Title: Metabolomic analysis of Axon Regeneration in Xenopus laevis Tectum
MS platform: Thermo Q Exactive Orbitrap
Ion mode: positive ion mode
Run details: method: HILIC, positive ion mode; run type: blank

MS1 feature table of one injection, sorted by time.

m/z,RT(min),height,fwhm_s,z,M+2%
251.184,1.12,5.3e4,4,-,-
127.123,1.12,4.8e4,4,-,-
233.200,1.21,4.9e5,3,-,-
100.112,1.21,2.3e5,5,-,-
87.100,1.21,2.3e5,4,-,-
95.060,1.21,1.6e5,4,-,-
81.045,1.21,1.5e5,4,-,-
69.045,1.21,1.5e5,5,-,-
123.079,1.21,9.9e4,4,-,-
97.076,1.21,9.3e4,4,-,-
94.065,1.21,8.4e4,3,-,-
250.200,1.21,5.5e4,6,-,-
125.107,1.22,5.0e5,5,1,-
282.314,1.22,4.6e5,5,1,6
139.122,1.22,4.1e5,5,-,-
352.181,1.22,3.8e5,5,-,-
217.104,1.22,3.4e5,4,1,-
321.220,1.22,3.2e5,4,1,-
118.086,1.22,2.9e5,4,-,-
228.268,1.22,2.8e5,5,1,-
141.138,1.22,2.4e5,5,1,-
346.309,1.22,2.2e5,5,-,-
118.122,1.22,1.9e5,4,-,-
130.159,1.22,1.9e5,4,1,-
132.101,1.22,1.8e5,4,-,-
326.376,1.22,1.6e5,5,-,-
195.122,1.22,1.4e5,4,-,-
144.981,1.22,1.3e5,4,-,-
208.117,1.22,1.3e5,5,-,-
203.174,1.22,1.2e5,4,1,-
337.145,1.22,1.2e5,5,1,-
116.107,1.22,1.2e5,4,-,-
212.148,1.22,1.2e5,5,-,-
242.283,1.22,1.2e5,5,1,-
90.977,1.22,1.1e5,4,-,-
312.288,1.22,1.1e5,6,-,-
153.138,1.22,1.1e5,4,-,-
215.124,1.22,1.1e5,4,-,-
251.184,1.22,1.0e5,4,-,-
348.324,1.22,1.0e5,5,-,-
270.278,1.22,1.0e5,5,-,-
296.293,1.22,1.0e5,5,-,-
314.304,1.22,9.8e4,5,1,-
366.290,1.22,9.1e4,11,-,-
119.118,1.22,8.9e4,4,-,-
195.148,1.22,7.7e4,5,-,-
91.054,1.22,7.6e4,5,-,-
127.123,1.22,7.0e4,4,-,-
258.278,1.22,7.0e4,5,-,-
271.273,1.22,6.8e4,5,1,-
320.293,1.22,6.7e4,5,-,-
365.155,1.22,6.6e4,5,-,-
155.144,1.22,6.2e4,5,-,-
173.078,1.22,6.1e4,5,-,-
299.304,1.22,6.1e4,5,1,-
494.439,1.22,5.9e4,12,1,-
312.361,1.22,5.8e4,5,-,-
321.129,1.22,5.8e4,5,-,-
148.096,1.22,5.2e4,4,-,-
146.980,1.22,5.2e4,4,-,-
129.138,1.22,5.1e4,4,-,-
277.104,1.22,5.0e4,5,-,-
296.242,1.22,4.9e4,5,-,-
330.314,1.22,4.9e4,5,-,-
228.231,1.22,4.8e4,5,-,-
552.481,1.22,4.7e4,12,-,-
255.155,1.22,4.7e4,11,-,-
155.154,1.22,4.3e4,4,-,-
564.356,1.22,4.2e4,23,1,-
222.169,1.22,4.2e4,5,-,-
74.096,1.24,1.4e5,4,-,-
104.105,1.24,4.4e4,4,-,-
284.321,1.25,1.8e5,8,-,-
132.003,1.27,7.9e4,12,-,-
79.990,1.28,2.3e5,8,-,-
520.330,1.29,7.7e4,19,1,-
499.394,1.29,5.8e4,14,-,-
557.436,1.29,4.6e4,12,-,-
132.101,1.31,3.4e5,5,1,-
273.166,1.31,3.3e5,5,-,-
261.129,1.31,3.2e5,5,1,-
144.981,1.31,2.2e5,5,-,-
153.138,1.31,1.6e5,5,-,-
296.293,1.31,1.6e5,5,1,-
365.155,1.31,1.2e5,5,1,-
160.132,1.31,1.2e5,6,-,-
631.298,1.31,1.1e5,5,1,35
597.337,1.31,1.1e5,5,1,-
321.129,1.31,1.1e5,5,-,-
239.148,1.31,1.1e5,5,-,-
587.272,1.31,1.0e5,5,-,-
121.974,1.31,1.0e5,5,-,-
277.104,1.31,1.0e5,5,-,-
146.980,1.31,1.0e5,5,-,-
553.311,1.31,9.9e4,5,1,-
127.123,1.31,9.8e4,5,-,-
641.363,1.31,9.3e4,5,1,-
270.314,1.31,8.8e4,5,-,-
409.181,1.31,8.7e4,5,-,-
122.096,1.31,8.0e4,6,-,-
509.285,1.31,7.6e4,5,1,-
302.283,1.31,7.6e4,5,-,-
342.335,1.31,7.5e4,11,-,-
330.314,1.31,7.3e4,5,1,-
254.283,1.31,7.1e4,5,-,-
453.207,1.31,7.0e4,5,-,-
172.979,1.31,6.6e4,6,-,-
291.215,1.31,6.6e4,6,-,-
186.184,1.31,6.5e4,11,-,-
283.174,1.31,6.2e4,4,-,-
719.350,1.31,6.0e4,11,1,-
188.164,1.31,5.9e4,6,-,-
80.948,1.31,5.6e4,13,-,-
144.138,1.31,5.5e4,11,-,-
685.389,1.31,5.5e4,5,1,-
272.293,1.31,5.5e4,11,-,-
200.200,1.31,5.3e4,6,-,-
174.148,1.31,5.2e4,7,-,-
497.233,1.31,5.2e4,5,-,-
280.298,1.31,5.0e4,5,-,-
242.246,1.31,4.7e4,6,-,-
327.380,1.31,4.5e4,5,-,-
193.180,1.31,4.2e4,8,-,-
284.338,1.33,1.8e5,5,1,-
325.153,1.33,5.5e4,10,-,-
118.122,1.35,2.7e5,5,-,-
118.086,1.35,2.5e5,5,-,-
116.107,1.35,1.8e5,5,-,-
147.120,1.35,1.3e5,5,-,-
119.118,1.35,1.0e5,5,-,-
251.184,1.35,8.8e4,5,-,-
158.153,1.35,7.6e4,7,-,-
228.231,1.35,6.4e4,5,-,-
146.018,1.35,5.6e4,11,-,-
155.117,1.35,4.4e4,11,-,-
103.095,1.36,1.7e5,3,-,-
90.977,1.36,1.1e5,5,-,-
132.101,1.41,2.7e5,3,-,-
90.977,1.41,1.8e5,3,-,-
195.122,1.41,1.6e5,3,-,-
144.982,1.41,1.5e5,3,-,-
116.107,1.41,1.5e5,3,-,-
104.992,1.41,1.4e5,5,-,-
251.184,1.41,1.0e5,4,-,-
291.215,1.41,6.7e4,5,-,-
173.078,1.41,6.6e4,7,-,-
322.223,1.41,5.0e4,5,-,-
285.327,1.43,5.7e4,18,-,-
123.079,1.49,1.4e5,9,-,-
100.112,1.50,2.9e5,7,-,-
81.045,1.50,2.2e5,8,-,-
94.065,1.50,1.3e5,7,-,-
97.076,1.50,1.2e5,7,-,-
101.107,1.50,8.4e4,6,-,-
85.076,1.50,4.8e4,15,-,-
69.045,1.52,4.2e5,8,-,-
81.988,1.52,1.1e5,7,-,-
571.298,1.52,9.2e4,11,1,-
108.081,1.52,8.7e4,8,-,-
763.376,1.52,5.6e4,7,-,-
116.143,1.52,4.5e4,7,-,-
71.073,1.52,4.4e4,7,-,-
87.094,1.52,4.2e4,7,-,-
581.363,1.55,8.4e4,11,1,-
416.283,1.55,6.1e4,10,-,-
560.413,1.55,5.4e4,10,-,-
321.220,1.56,4.7e5,4,1,-
118.086,1.56,4.3e5,4,-,-
346.309,1.56,4.1e5,7,1,-
337.145,1.56,4.1e5,4,1,-
141.138,1.56,3.4e5,10,-,-
203.175,1.56,2.9e5,9,-,-
118.122,1.56,2.9e5,7,-,-
318.278,1.56,2.8e5,7,1,-
326.377,1.56,2.7e5,7,-,-
132.101,1.56,2.7e5,7,-,-
312.288,1.56,2.4e5,6,1,-
328.231,1.56,2.4e5,10,-,-
553.311,1.56,2.3e5,6,1,-
493.311,1.56,2.2e5,6,1,-
215.125,1.56,2.1e5,4,-,-
153.138,1.56,2.1e5,6,-,-
208.117,1.56,2.1e5,4,-,-
597.337,1.56,2.1e5,6,1,-
270.278,1.56,2.0e5,7,-,-
240.179,1.56,2.0e5,4,-,-
365.155,1.56,2.0e5,6,-,-
631.298,1.56,2.0e5,6,1,37
87.092,1.56,2.0e5,4,-,-
587.272,1.56,1.9e5,6,1,31
313.197,1.56,1.9e5,6,1,-
144.982,1.56,1.9e5,4,-,-
409.182,1.56,1.9e5,6,-,-
212.148,1.56,1.8e5,4,-,-
119.118,1.56,1.7e5,4,-,-
116.107,1.56,1.7e5,9,-,-
296.293,1.56,1.7e5,7,1,-
132.003,1.56,1.7e5,4,-,-
321.129,1.56,1.7e5,6,1,-
641.363,1.56,1.7e5,6,1,-
313.320,1.56,1.7e5,7,1,-
314.304,1.56,1.6e5,7,1,-
527.272,1.56,1.6e5,10,1,-
348.324,1.56,1.6e5,7,1,-
331.207,1.56,1.6e5,7,1,-
277.104,1.56,1.6e5,6,-,-
233.078,1.56,1.5e5,4,-,-
195.122,1.56,1.5e5,4,-,-
155.144,1.56,1.5e5,5,-,-
509.285,1.56,1.5e5,6,-,-
453.207,1.56,1.4e5,5,-,-
366.290,1.56,1.4e5,11,1,-
543.246,1.56,1.4e5,6,1,37
320.293,1.56,1.4e5,6,1,-
675.324,1.56,1.4e5,6,1,33
472.361,1.56,1.3e5,8,1,-
173.078,1.56,1.3e5,5,-,-
537.337,1.56,1.3e5,10,1,-
449.285,1.56,1.3e5,6,1,-
621.437,1.56,1.3e5,13,-,-
371.091,1.56,1.3e5,6,1,-
483.246,1.56,1.2e5,6,1,30
685.389,1.56,1.2e5,6,1,-
338.259,1.56,1.2e5,11,-,-
271.273,1.56,1.2e5,7,-,-
612.366,1.56,1.2e5,19,-,-
127.123,1.56,1.2e5,10,-,-
437.234,1.56,1.1e5,10,-,-
330.314,1.56,1.1e5,6,-,-
372.258,1.56,1.1e5,9,1,-
506.322,1.56,1.1e5,8,1,22
255.156,1.56,1.0e5,5,-,-
302.283,1.56,9.8e4,5,-,-
405.259,1.56,9.7e4,4,-,-
158.153,1.56,9.7e4,6,-,-
146.980,1.56,9.7e4,4,-,-
156.041,1.56,9.6e4,5,-,-
374.340,1.56,9.5e4,6,-,-
387.085,1.56,9.5e4,4,-,-
719.350,1.56,9.4e4,5,-,-
115.123,1.56,9.4e4,4,-,-
160.133,1.56,9.4e4,9,-,-
121.974,1.56,9.1e4,8,-,-
296.242,1.56,9.0e4,4,-,-
499.220,1.56,8.9e4,6,-,-
400.304,1.56,8.6e4,5,-,-
71.082,1.56,8.3e4,12,-,-
465.259,1.56,8.3e4,6,-,-
516.387,1.56,8.1e4,8,1,-
434.265,1.56,8.1e4,6,-,-
129.138,1.56,8.0e4,7,-,-
345.230,1.56,7.9e4,11,-,-
342.335,1.56,7.9e4,9,-,-
250.200,1.56,7.8e4,5,-,-
268.211,1.56,7.8e4,4,-,-
172.169,1.56,7.5e4,5,-,-
615.324,1.56,7.4e4,7,1,47
254.283,1.56,7.3e4,7,-,-
625.389,1.56,7.3e4,10,1,-
425.285,1.56,7.2e4,4,-,-
277.076,1.56,7.1e4,5,-,-
200.200,1.56,7.0e4,4,-,-
445.333,1.56,7.0e4,4,-,-
391.192,1.56,7.0e4,5,-,-
480.288,1.56,6.6e4,4,-,-
122.096,1.56,6.6e4,8,-,-
272.293,1.56,6.3e4,7,-,-
405.052,1.56,6.3e4,4,-,-
155.117,1.56,6.2e4,4,-,-
174.148,1.56,6.1e4,5,-,-
389.249,1.56,6.1e4,6,-,-
303.140,1.56,6.1e4,5,-,-
441.353,1.56,6.0e4,6,-,-
186.184,1.56,6.0e4,6,-,-
729.415,1.56,6.0e4,5,-,-
148.096,1.56,6.0e4,4,-,-
497.234,1.56,5.9e4,8,-,-
569.343,1.56,5.9e4,5,-,-
326.252,1.56,5.9e4,4,-,-
340.356,1.56,5.8e4,7,-,-
436.398,1.56,5.8e4,4,-,-
117.102,1.56,5.8e4,5,-,-
462.296,1.56,5.8e4,12,-,-
328.319,1.56,5.7e4,5,-,-
428.335,1.56,5.7e4,5,-,-
276.268,1.56,5.6e4,5,-,-
659.350,1.56,5.6e4,12,-,-
594.374,1.56,5.5e4,9,-,-
258.305,1.56,5.3e4,10,-,-
807.402,1.56,5.1e4,7,-,-
214.216,1.56,5.1e4,19,-,-
316.320,1.56,5.0e4,5,-,-
210.133,1.56,5.0e4,6,-,-
350.165,1.56,4.9e4,5,-,-
144.138,1.56,4.9e4,9,-,-
347.129,1.56,4.8e4,5,-,-
394.211,1.56,4.8e4,5,-,-
388.392,1.56,4.8e4,6,-,-
280.299,1.56,4.8e4,5,-,-
334.286,1.56,4.8e4,7,-,-
134.096,1.56,4.7e4,5,-,-
240.966,1.56,4.7e4,5,-,-
479.294,1.56,4.7e4,4,-,-
439.220,1.56,4.6e4,9,-,-
141.102,1.56,4.6e4,8,-,-
188.164,1.56,4.6e4,7,-,-
242.247,1.56,4.5e4,8,-,-
172.979,1.56,4.5e4,5,-,-
202.179,1.56,4.5e4,5,-,-
140.068,1.56,4.5e4,6,-,-
183.148,1.56,4.3e4,7,-,-
118.086,1.63,3.5e5,9,-,-
196.205,1.63,2.0e5,22,-,-
208.117,1.63,1.6e5,8,-,-
195.122,1.63,1.4e5,9,-,-
215.124,1.63,1.4e5,8,-,-
90.977,1.63,9.4e4,5,-,-
195.148,1.63,8.8e4,9,-,-
173.078,1.63,8.7e4,3,-,-
148.096,1.63,6.0e4,5,-,-
146.980,1.63,6.0e4,5,-,-
222.169,1.63,5.6e4,9,-,-
301.074,1.63,4.8e4,5,-,-
122.096,1.63,4.7e4,5,-,-
291.215,1.63,4.3e4,5,-,-
610.369,1.66,4.6e5,4,1,-
305.156,1.66,4.6e5,6,-,-
388.252,1.66,4.6e5,6,1,-
488.356,1.66,4.3e5,4,1,-
346.309,1.66,4.1e5,5,1,-
620.434,1.66,4.1e5,5,-,-
261.130,1.66,4.0e5,9,1,-
273.166,1.66,3.9e5,9,1,-
654.395,1.66,3.9e5,4,1,24
522.317,1.66,3.5e5,5,1,21
337.145,1.66,3.5e5,8,1,-
87.100,1.66,3.5e5,4,-,-
432.279,1.66,3.3e5,4,1,-
69.045,1.66,3.3e5,4,-,-
95.061,1.66,3.3e5,4,-,-
349.182,1.66,2.8e5,6,1,-
328.231,1.66,2.7e5,6,1,-
277.113,1.66,2.6e5,6,1,-
318.278,1.66,2.6e5,6,1,-
631.298,1.66,2.5e5,4,1,21
698.421,1.66,2.5e5,4,1,17
321.220,1.66,2.5e5,8,1,-
444.330,1.66,2.5e5,4,-,-
203.175,1.66,2.4e5,9,-,-
587.272,1.66,2.3e5,4,1,26
553.311,1.66,2.3e5,4,1,-
326.377,1.66,2.2e5,6,1,-
664.460,1.66,2.2e5,5,1,5
597.337,1.66,2.2e5,4,1,-
361.364,1.66,2.1e5,6,1,-
478.291,1.66,2.1e5,4,-,-
314.304,1.66,2.0e5,5,1,-
348.325,1.66,2.0e5,4,1,-
641.364,1.66,2.0e5,4,1,-
296.293,1.66,2.0e5,4,-,-
308.242,1.66,1.9e5,4,1,-
115.123,1.66,1.9e5,3,-,-
393.208,1.66,1.9e5,4,-,-
81.045,1.66,1.9e5,4,-,-
270.278,1.66,1.9e5,9,1,-
527.273,1.66,1.8e5,4,1,25
365.156,1.66,1.8e5,5,1,-
493.312,1.66,1.8e5,4,1,-
708.486,1.66,1.8e5,4,1,-
476.305,1.66,1.7e5,5,1,-
675.325,1.66,1.7e5,4,1,37
472.361,1.66,1.7e5,4,1,-
321.130,1.66,1.7e5,5,1,-
453.208,1.66,1.6e5,4,-,-
331.207,1.66,1.6e5,5,-,-
533.385,1.66,1.6e5,5,-,-
685.390,1.66,1.5e5,5,1,-
409.182,1.66,1.5e5,4,1,-
509.285,1.66,1.5e5,4,-,-
285.327,1.66,1.5e5,5,-,-
234.204,1.66,1.5e5,5,-,-
313.197,1.66,1.4e5,9,-,-
449.285,1.66,1.4e5,4,-,-
543.246,1.66,1.4e5,4,1,44
742.447,1.66,1.4e5,4,1,-
342.335,1.66,1.4e5,4,-,-
372.258,1.66,1.4e5,5,1,-
312.288,1.66,1.4e5,9,-,-
285.289,1.66,1.4e5,8,-,-
338.259,1.66,1.4e5,4,-,-
483.246,1.66,1.3e5,4,-,-
354.147,1.66,1.3e5,8,-,-
537.337,1.66,1.3e5,4,1,-
368.423,1.66,1.3e5,6,-,-
299.305,1.66,1.3e5,6,1,-
371.091,1.66,1.2e5,5,1,-
277.104,1.66,1.2e5,9,-,-
719.351,1.66,1.2e5,4,1,-
506.322,1.66,1.2e5,4,1,23
270.314,1.66,1.2e5,6,-,-
